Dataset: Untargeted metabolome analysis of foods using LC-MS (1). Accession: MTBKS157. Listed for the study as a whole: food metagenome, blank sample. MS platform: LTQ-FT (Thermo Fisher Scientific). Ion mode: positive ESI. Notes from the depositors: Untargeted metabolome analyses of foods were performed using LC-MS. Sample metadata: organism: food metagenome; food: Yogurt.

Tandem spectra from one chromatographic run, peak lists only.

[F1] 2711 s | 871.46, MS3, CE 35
• 310.420/3
• 337.240/14
• 365.298/25
• 371.635/3
• 382.223/4
• 399.208/13
• 408.111/3
• 419.690/2
• 436.425/9
• 464.377/19
• 473.209/6
• 481.370/4
• 485.070/3
• 507.154/3
• 528.269/3
• 566.491/28
• 575.371/3
• 581.461/13
• 599.532/11
• 609.420/37
• 614.511/4
• 627.468/100
• 643.472/4
• 689.439/5
• 708.561/13
• 717.565/7
• 724.662/3
• 729.293/33
• 756.504/3
• 758.788/3
• 772.341/15
• 774.449/19
• 826.362/15
• 843.113/16
• 843.715/85
• 853.581/54

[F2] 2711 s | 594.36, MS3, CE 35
• 183.035/6
• 211.034/3
• 230.235/4
• 252.121/7
• 337.281/51
• 365.283/100
• 440.230/9
• 462.357/9
• 577.438/70

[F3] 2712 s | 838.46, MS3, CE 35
• 337.297/6
• 365.312/13
• 467.387/3
• 577.421/9
• 581.438/2
• 594.345/100
• 609.489/27
• 706.620/2
• 820.969/8
• 821.622/19

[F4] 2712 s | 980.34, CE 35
• 341.188/62
• 397.351/8
• 488.266/25
• 527.232/6
• 559.336/9
• 599.418/16
• 619.316/9
• 714.415/10
• 723.631/7
• 753.120/10
• 789.652/20
• 795.651/20
• 823.412/7
• 825.130/13
• 843.588/11
• 867.941/35
• 868.616/16
• 891.572/10
• 896.411/47
• 897.329/46
• 898.754/16
• 899.848/15
• 915.895/8
• 916.795/10
• 931.393/20
• 934.395/100
• 939.296/13
• 945.101/53
• 945.778/24
• 949.392/18
• 950.935/15
• 953.682/13
• 962.010/50
• 962.880/18
• 964.742/30
• 968.379/64

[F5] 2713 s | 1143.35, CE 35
• 540.409/46
• 559.418/26
• 561.546/20
• 608.295/12
• 710.442/28
• 711.414/14
• 791.537/49
• 841.444/14
• 880.688/38
• 881.351/36
• 882.151/7
• 912.331/9
• 918.487/28
• 925.674/20
• 945.764/27
• 980.617/92
• 983.439/32
• 986.155/65
• 992.709/57
• 1010.113/86
• 1028.634/13
• 1055.579/85
• 1056.967/11
• 1074.868/35
• 1075.616/100
• 1080.388/20
• 1081.908/21
• 1083.840/65
• 1099.970/34
• 1110.540/76
• 1125.717/68
• 1126.699/62

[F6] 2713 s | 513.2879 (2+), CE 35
• 199.087/4
• 245.194/31
• 355.272/3
• 356.267/3
• 373.192/21
• 405.517/3
• 414.271/29
• 486.227/3
• 540.392/8
• 583.356/11
• 653.412/39
• 781.496/100
• 827.572/27

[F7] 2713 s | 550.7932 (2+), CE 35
• 230.105/23
• 235.101/2
• 245.058/3
• 263.092/5
• 360.168/3
• 419.761/6
• 479.156/8
• 497.359/11
• 507.260/67
• 594.396/100
• 604.422/16
• 609.416/8
• 661.494/4
• 838.531/17
• 871.471/86

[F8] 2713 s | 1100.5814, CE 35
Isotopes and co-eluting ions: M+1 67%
• 337.321/4
• 365.319/9
• 576.603/3
• 577.413/15
• 594.370/100
• 609.439/13
• 627.427/5
• 741.584/3
• 821.372/13
• 838.419/94
• 843.572/3
• 871.459/67
• 968.582/6
• 1001.640/3
• 1082.653/11
• 1083.607/77

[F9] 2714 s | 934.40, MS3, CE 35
• 672.215/100
• 911.136/38

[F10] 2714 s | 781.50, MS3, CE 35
• 340.876/3
• 342.230/5
• 427.382/8
• 440.389/3
• 441.342/3
• 455.298/20
• 472.638/4
• 473.356/3
• 503.509/3
• 526.339/2
• 537.880/3
• 552.206/3
• 554.479/4
• 555.406/3
• 557.423/2
• 566.252/3
• 583.369/25
• 585.454/4
• 623.384/9
• 650.762/4
• 651.424/4
• 654.345/4
• 665.339/6
• 666.601/3
• 668.433/3
• 670.648/2
• 682.468/100
• 684.463/7
• 720.582/3
• 736.483/8
• 737.383/3
• 753.547/63
• 763.374/13
• 764.557/65

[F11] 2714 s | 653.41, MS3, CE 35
• 342.323/9
• 358.168/5
• 359.405/5
• 360.202/2
• 427.076/5
• 455.460/18
• 469.231/3
• 472.658/5
• 526.419/3
• 536.316/3
• 540.302/5
• 554.402/100
• 608.225/3
• 609.678/4
• 625.507/58
• 635.249/2

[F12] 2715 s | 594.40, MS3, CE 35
• 183.123/8
• 230.050/4
• 252.301/3
• 337.224/54
• 365.231/100
• 440.301/12
• 462.510/12
• 576.821/8
• 577.498/78

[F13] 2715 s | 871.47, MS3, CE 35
• 331.003/3
• 337.327/6
• 339.274/4
• 365.377/26
• 436.619/3
• 446.396/4
• 463.711/7
• 464.395/24
• 479.552/3
• 481.304/4
• 483.500/4
• 496.423/4
• 510.063/5
• 512.188/3
• 554.518/4
• 562.469/3
• 566.262/6
• 581.859/3
• 599.675/14
• 609.414/42
• 611.438/14
• 627.468/100
• 643.654/4
• 680.841/3
• 708.512/24
• 717.346/4
• 724.273/2
• 729.391/11
• 754.306/3
• 756.648/6
• 772.452/5
• 773.980/4
• 826.648/9
• 827.561/5
• 843.500/80
• 853.731/47

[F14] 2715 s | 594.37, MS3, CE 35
• 183.061/5
• 230.189/15
• 252.044/8
• 337.236/48
• 337.841/2
• 365.165/96
• 462.350/8
• 577.340/100
• 577.959/2

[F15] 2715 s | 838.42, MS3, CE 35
• 337.195/4
• 365.161/15
• 577.394/21
• 581.523/6
• 591.330/4
• 594.466/100
• 609.417/25
• 741.697/5
• 793.526/2
• 820.613/4
• 821.517/36

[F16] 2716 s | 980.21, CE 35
• 341.412/23
• 365.075/22
• 471.497/7
• 500.321/9
• 505.372/30
• 527.524/31
• 541.487/32
• 678.478/28
• 684.913/40
• 750.386/26
• 811.712/29
• 826.974/20
• 830.033/76
• 843.669/16
• 857.936/27
• 866.112/29
• 866.969/47
• 906.834/62
• 917.542/40
• 921.684/65
• 927.501/10
• 947.989/41
• 956.998/27
• 962.185/18
• 966.031/100
• 966.971/47
• 968.303/31

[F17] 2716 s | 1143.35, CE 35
• 524.298/13
• 580.024/18
• 739.997/9
• 912.754/13
• 923.599/4
• 925.402/7
• 979.335/6
• 1009.418/24
• 1010.289/11
• 1012.233/15
• 1023.081/3
• 1035.735/74
• 1043.414/37
• 1055.494/25
• 1078.914/84
• 1098.817/21
• 1107.648/44
• 1116.651/7
• 1125.787/100
• 1126.697/14
• 1128.714/21

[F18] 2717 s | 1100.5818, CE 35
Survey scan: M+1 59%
• 337.297/6
• 365.283/9
• 577.489/14
• 594.325/87
• 609.432/15
• 627.312/4
• 741.474/2
• 820.667/3
• 821.524/12
• 838.469/100
• 843.569/5
• 871.534/75
• 968.631/5
• 1001.323/3
• 1082.907/17
• 1083.615/70

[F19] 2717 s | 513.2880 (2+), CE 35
• 199.066/2
• 245.213/26
• 373.242/18
• 414.288/25
• 540.399/3
• 583.412/10
• 653.465/37
• 781.492/100
• 827.608/25

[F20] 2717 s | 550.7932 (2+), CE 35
• 230.132/15
• 245.160/6
• 263.117/7
• 419.707/8
• 479.206/9
• 497.390/10
• 507.163/64
• 594.402/100
• 604.313/18
• 609.486/5
• 661.372/2
• 741.315/3
• 838.556/22
• 871.445/78

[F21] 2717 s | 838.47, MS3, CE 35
• 337.105/2
• 365.293/12
• 577.369/13
• 581.536/3
• 591.297/2
• 594.373/100
• 595.033/2
• 609.318/27
• 724.606/2
• 741.655/6
• 821.315/21

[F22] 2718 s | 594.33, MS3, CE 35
• 183.024/10
• 230.038/8
• 252.300/3
• 337.309/59
• 347.528/2
• 365.244/100
• 423.247/3
• 440.265/5
• 462.371/11
• 559.511/3
• 576.406/5
• 577.403/73

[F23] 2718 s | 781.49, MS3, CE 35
• 342.236/7
• 441.033/3
• 453.188/3
• 455.379/26
• 472.388/4
• 473.424/3
• 486.312/2
• 512.506/3
• 552.583/6
• 554.319/8
• 566.373/5
• 583.484/40
• 585.565/5
• 597.245/2
• 608.595/2
• 623.308/9
• 651.317/20
• 665.494/11
• 668.527/3
• 682.343/100
• 684.480/3
• 736.586/8
• 753.498/40
• 763.768/13
• 764.504/41

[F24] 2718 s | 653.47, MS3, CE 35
• 312.258/4
• 342.251/17
• 360.139/3
• 370.264/3
• 409.795/3
• 455.467/19
• 459.007/2
• 526.314/4
• 536.574/3
• 554.283/98
• 554.939/4
• 564.354/2
• 607.417/7
• 625.545/100
• 635.299/2

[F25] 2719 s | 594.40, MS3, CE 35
• 183.131/7
• 230.076/6
• 337.254/48
• 365.256/88
• 440.657/6
• 461.979/9
• 559.541/3
• 576.333/3
• 577.387/100

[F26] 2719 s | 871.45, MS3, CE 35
• 329.674/3
• 331.249/5
• 337.256/11
• 365.303/19
• 382.457/7
• 399.140/14
• 446.658/2
• 455.448/3
• 464.421/35
• 467.313/7
• 481.124/6
• 528.504/3
• 547.331/2
• 566.413/7
• 581.605/8
• 591.843/11
• 599.516/7
• 609.391/28
• 611.516/3
• 627.458/60
• 661.325/13
• 708.684/5
• 717.667/11
• 724.543/4
• 729.402/11
• 744.733/5
• 754.454/4
• 758.492/4
• 772.301/9
• 774.250/10
• 843.409/100
• 853.482/41

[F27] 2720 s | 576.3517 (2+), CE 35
• 231.087/2
• 441.277/6
• 447.528/3
• 461.342/12
• 461.952/4
• 504.037/17
• 517.959/100
• 553.539/3
• 567.565/8
• 711.457/16
• 712.548/3
• 921.607/21
• 922.586/8

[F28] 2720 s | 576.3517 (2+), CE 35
• 231.164/2
• 410.378/2
• 441.307/8
• 447.598/3
• 461.499/14
• 504.085/22
• 517.823/100
• 518.498/54
• 553.539/3
• 567.588/11
• 711.488/20
• 712.499/7
• 921.586/26
• 922.601/12

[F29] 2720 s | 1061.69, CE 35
• 341.912/17
• 376.109/14
• 554.800/52
• 584.363/15
• 618.621/9
• 801.173/4
• 869.033/21
• 920.773/33
• 932.538/10
• 950.813/8
• 972.396/13
• 988.099/47
• 1023.614/21
• 1039.577/45
• 1040.188/16
• 1043.473/100
• 1044.582/45

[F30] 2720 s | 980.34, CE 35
• 341.280/100
• 396.175/12
• 398.324/14
• 488.487/43
• 638.628/19
• 722.938/12
• 742.513/16
• 744.908/11
• 757.876/15
• 804.321/19
• 818.662/12
• 819.293/10
• 824.869/13
• 825.623/24
• 832.604/12
• 849.584/10
• 861.127/27
• 861.879/20
• 868.004/49
• 869.106/44
• 870.895/12
• 884.965/13
• 889.180/19
• 890.824/11
• 894.170/17
• 916.998/26
• 922.764/16
• 931.809/62
• 934.624/23
• 945.281/66
• 945.913/14
• 947.360/23
• 959.058/19
• 963.321/10
• 965.898/30
• 966.944/14

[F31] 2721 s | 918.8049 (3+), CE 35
• 621.951/24
• 640.485/43
• 753.666/7
• 769.682/11
• 775.700/9
• 787.533/18
• 796.662/7
• 802.757/39
• 808.764/24
• 819.031/12
• 825.740/7
• 826.612/9
• 840.529/52
• 841.557/11
• 846.385/69
• 860.218/6
• 863.482/6
• 869.436/33
• 875.378/72
• 884.626/34
• 907.175/14
• 958.082/100
• 958.712/63
• 987.459/11
• 1118.942/6
• 1119.659/11
• 1153.766/7
• 1162.784/7
• 1203.169/7
• 1212.482/48
• 1268.984/39
• 1512.887/6
• 1952.932/14
• 1956.765/8
• 1980.213/6
• 1984.332/7

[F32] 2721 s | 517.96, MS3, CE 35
• 211.051/3
• 254.036/2
• 324.183/6
• 367.382/3
• 395.919/3
• 404.892/2
• 410.390/6
• 419.826/4
• 432.992/10
• 440.826/5
• 444.704/4
• 447.522/14
• 461.291/68
• 461.960/22
• 468.503/10
• 495.446/3
• 504.041/100
• 505.028/4
• 509.154/2

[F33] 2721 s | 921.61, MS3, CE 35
• 410.313/3
• 669.646/2
• 808.688/4
• 876.572/7
• 893.648/100
• 904.737/6

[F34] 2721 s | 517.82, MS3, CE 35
• 211.001/3
• 324.308/4
• 339.056/3
• 368.038/2
• 376.294/2
• 404.835/3
• 410.368/5
• 412.546/2
• 432.960/14
• 441.127/4
• 444.944/2
• 447.315/9
• 458.445/2
• 461.508/100
• 468.317/6
• 469.117/3
• 495.279/3
• 503.919/90
• 504.571/36
• 509.119/6

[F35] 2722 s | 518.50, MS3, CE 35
• 367.607/2
• 410.422/3
• 412.639/2
• 419.278/3
• 432.757/4
• 440.818/3
• 447.399/10
• 458.286/2
• 461.530/75
• 462.464/4
• 468.323/4
• 495.598/5
• 504.067/100
• 505.067/6

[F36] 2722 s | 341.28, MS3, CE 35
• 244.138/100

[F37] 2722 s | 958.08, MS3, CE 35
• 486.565/10
• 673.334/8
• 766.820/8
• 774.157/8
• 775.077/24
• 777.047/8
• 780.293/16
• 789.215/28
• 804.695/14
• 810.567/8
• 818.372/11
• 843.849/35
• 846.098/21
• 853.268/100
• 860.793/20
• 867.018/11
• 875.685/24
• 883.862/12
• 887.648/9
• 890.184/10
• 893.355/17
• 894.281/23
• 899.751/23
• 901.474/21
• 902.079/9
• 903.014/24
• 919.116/9
• 920.447/13
• 935.406/27
• 936.073/17
• 936.703/16
• 940.667/80
• 944.007/85
• 944.655/35
• 949.081/39
• 953.058/8

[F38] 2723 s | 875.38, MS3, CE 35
• 419.173/16
• 431.280/6
• 450.773/4
• 498.193/4
• 543.688/9
• 545.636/3
• 556.452/5
• 582.166/19
• 587.198/8
• 621.854/11
• 651.714/11
• 673.279/12
• 674.062/3
• 691.315/10
• 692.689/4
• 721.708/6
• 743.819/18
• 768.631/24
• 776.403/31
• 782.536/19
• 799.280/5
• 805.470/100
• 815.678/6
• 816.866/8
• 819.624/11
• 820.395/25
• 826.145/66
• 831.286/7
• 838.138/69
• 840.656/17
• 852.809/5
• 859.738/14
• 862.081/12
• 863.186/11
• 863.918/10
• 865.884/7

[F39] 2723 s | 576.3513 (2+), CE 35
• 441.376/7
• 461.533/15
• 504.003/13
• 518.028/100
• 553.756/3
• 567.407/5
• 711.459/13
• 712.521/4
• 921.560/20
• 922.699/8

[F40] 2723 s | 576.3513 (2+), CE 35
• 441.423/5
• 461.559/12
• 504.105/17
• 518.103/100
• 567.558/7
• 711.505/12
• 712.488/5
• 921.597/15
• 922.664/7
